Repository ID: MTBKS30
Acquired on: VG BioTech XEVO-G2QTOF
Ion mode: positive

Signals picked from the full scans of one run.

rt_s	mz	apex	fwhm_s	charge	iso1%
10	97.967	9.3e1	4	-	-
21	141.961	1.2e2	4	-	-
33	97.968	9.3e1	3	-	-
41	97.968	8.7e1	2	-	-
57	142.122	1.1e3	3	-	-
90	111.009	5.7e1	13	-	-
130	163.038	5.8e1	4	-	-
136	120.080	4.5e2	4	-	-
137	103.056	5.0e1	4	-	-
145	90.058	4.2e1	3	-	-
160	163.039	6.9e2	2	1	8
162	709.208	7.9e1	5	-	-
168	188.072	2.9e2	2	1	20
173	447.115	3.2e2	1	-	-
173	163.039	2.2e2	3	-	-
185	163.038	9.3e3	5	1	11
185	145.028	9.1e2	5	1	10
185	89.037	9.9e1	3	-	-
185	117.033	4.6e2	3	-	-
186	135.043	5.8e2	3	-	-
186	89.042	2.8e1	4	-	-
187	355.104	3.9e2	5	-	-
188	164.047	3.1e2	3	-	-
196	117.036	5.4e1	4	-	-
204	163.039	1.0e3	3	-	-
204	145.029	1.5e2	3	-	-
205	135.041	1.2e2	3	-	-
211	119.044	4.4e1	4	-	-
223	916.251	5.5e2	2	-	-
225	917.243	3.0e2	4	-	-
244	229.047	1.0e2	3	-	-
244	465.110	1.3e2	3	-	-
244	85.026	3.7e1	3	-	-
245	303.051	4.0e3	3	1	14
245	85.031	8.8e1	3	-	-
257	609.166	1.9e2	2	1	22
268	271.200	5.6e1	5	-	-
268	593.367	9.1e2	3	1	43
268	594.360	1.9e2	3	-	-
268	289.224	1.9e2	4	-	-
272	115.074	8.4e1	6	-	-
272	434.334	1.8e2	5	-	-
273	595.385	1.3e3	2	1	46
273	596.404	3.2e2	3	-	-
273	253.199	7.8e1	5	-	-
273	289.216	7.9e2	5	1	14
273	433.327	3.6e2	5	-	-
273	161.133	6.1e1	2	-	-
274	433.341	3.3e2	1	-	-
275	161.127	1.1e2	3	-	-
287	648.209	7.0e2	3	-	-
303	417.327	3.4e1	2	-	-
311	491.176	1.9e2	3	-	-
315	510.190	1.9e2	7	-	-
315	509.179	6.4e2	2	-	-
315	607.143	2.5e2	5	-	-
316	510.174	1.4e2	4	-	-
317	608.154	1.1e2	4	-	-
317	511.214	4.4e1	2	-	-
320	591.154	6.4e2	3	-	-
320	465.184	1.0e2	3	-	-
320	451.180	6.4e1	3	-	-
321	475.176	1.6e2	4	-	-
321	493.199	7.4e1	6	-	-
321	511.198	7.8e1	3	-	-
343	511.191	1.3e2	4	-	-
352	483.201	6.9e2	6	-	-
354	485.204	6.6e1	4	-	-
354	466.204	4.2e1	4	-	-
381	544.236	7.5e1	2	-	-
397	529.224	5.5e1	3	-	-
397	509.186	2.5e2	1	-	-
398	509.175	4.5e2	3	-	-
398	527.191	2.9e2	3	-	-
398	529.210	7.2e1	4	-	-
399	527.202	3.3e2	5	-	-
399	491.173	4.3e1	5	-	-
399	493.184	8.3e1	2	-	-
449	149.026	2.1e2	2	-	-
809	97.968	1.1e2	15	-	-
813	141.961	1.3e2	3	-	-
825	141.956	6.1e1	4	-	-
828	97.969	2.2e2	3	-	-
832	97.968	1.6e2	3	-	-
834	141.955	7.1e1	4	-	-
839	141.957	7.5e1	2	-	-
840	97.964	8.5e1	2	-	-
843	141.961	7.3e1	4	-	-
847	97.969	1.2e2	3	-	-
858	97.969	1.1e2	6	-	-
869	97.969	1.0e2	2	-	-
870	141.958	6.7e1	6	-	-
882	141.957	3.7e1	5	-	-
886	141.960	5.4e1	6	-	-
888	141.956	1.0e2	4	-	-
893	141.956	8.0e1	2	-	-
